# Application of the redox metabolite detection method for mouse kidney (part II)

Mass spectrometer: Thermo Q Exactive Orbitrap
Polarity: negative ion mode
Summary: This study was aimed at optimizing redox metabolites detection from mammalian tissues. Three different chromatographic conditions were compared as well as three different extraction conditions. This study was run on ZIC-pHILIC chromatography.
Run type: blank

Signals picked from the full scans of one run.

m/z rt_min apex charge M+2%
197.958 4.37 4.5e4 - -
262.907 4.37 4.3e4 - -
137.036 4.37 3.8e4 - -
211.134 4.37 3.7e4 - -
234.932 4.37 3.6e4 - -
166.015 4.37 3.4e4 - -
145.087 4.37 3.3e4 - -
109.041 4.37 3.1e4 - -
93.019 4.37 3.0e4 - -
206.163 4.37 2.9e4 - -
149.061 4.37 2.8e4 - -
123.009 4.37 2.8e4 - -
262.153 4.37 2.7e4 - -
187.061 4.37 2.7e4 - -
191.108 4.40 5.6e4 - -
131.071 4.40 5.2e4 - -
88.988 4.40 3.4e4 - -
110.025 4.40 3.2e4 - -
361.888 4.40 2.7e4 - -
234.872 4.40 2.5e4 - -
251.165 4.40 2.5e4 - -
187.098 4.42 4.4e4 - -
272.883 4.42 3.9e4 - -
298.156 4.42 3.7e4 - -
163.077 4.42 3.1e4 - -
120.972 4.42 3.0e4 - -
132.868 4.42 2.8e4 - -
221.082 4.42 2.6e4 - -
136.974 4.42 2.5e4 - -
132.924 4.45 3.7e4 - -
328.879 4.45 3.4e4 - -
188.951 4.45 3.1e4 - -
480.865 4.45 2.9e4 - -
219.940 4.45 2.7e4 - -
380.906 4.47 3.0e4 - -
170.028 4.47 2.9e4 - -
184.961 4.47 2.7e4 - -
348.883 4.47 2.6e4 - -
191.020 4.47 2.6e4 - -
299.913 4.50 5.7e4 - -
275.935 4.50 3.8e4 - -
111.045 4.50 3.7e4 - -
138.988 4.50 3.1e4 - -
253.144 4.50 3.1e4 - -
226.181 4.50 2.9e4 - -
144.992 4.50 2.8e4 - -
227.129 4.50 2.6e4 - -
192.103 4.50 2.6e4 - -
139.938 4.50 2.5e4 - -
337.206 4.50 2.4e4 - -
250.948 4.52 3.8e4 - -
277.931 4.52 2.6e4 - -
429.033 4.52 2.5e4 - -
168.050 4.55 4.4e4 - -
137.036 4.55 4.0e4 - -
88.988 4.55 3.8e4 - -
310.902 4.55 3.2e4 - -
219.940 4.55 3.0e4 - -
120.972 4.55 2.7e4 - -
109.041 4.55 2.7e4 - -
359.892 4.57 4.1e4 - -
88.040 4.57 4.0e4 - -
196.011 4.57 3.8e4 - -
236.096 4.57 2.9e4 - -
265.164 4.57 2.5e4 - -
94.978 4.60 5.2e4 - -
149.097 4.60 5.1e4 - -
322.893 4.62 2.6e4 - -
143.035 4.62 4.0e4 - -
78.967 4.62 3.3e4 - -
74.994 4.62 3.1e4 - -
300.911 4.62 2.9e4 - -
238.870 4.62 2.7e4 - -
236.174 4.62 2.5e4 - -
290.029 4.62 2.4e4 - -
214.833 4.65 3.9e4 - -
490.411 4.65 3.3e4 - -
122.025 4.65 3.2e4 - -
239.129 4.65 3.2e4 - -
103.040 4.65 3.1e4 - -
140.966 4.65 2.7e4 - -
180.989 4.65 2.5e4 - -
267.144 4.65 2.5e4 - -
137.036 4.67 3.7e4 - -
298.156 4.67 3.4e4 - -
402.888 4.67 3.1e4 - -
133.066 4.67 2.6e4 - -
269.212 4.67 2.6e4 - -
237.871 4.70 3.8e4 - -
122.033 4.70 3.6e4 - -
179.056 4.70 3.5e4 - -
162.894 4.70 3.4e4 - -
310.902 4.70 2.9e4 - -
132.923 4.70 2.8e4 - -
275.168 4.70 2.7e4 - -
230.155 4.70 2.4e4 - -
313.079 4.72 2.9e4 - -
236.125 4.72 2.7e4 - -
101.981 4.72 2.7e4 - -
277.145 4.72 2.7e4 - -
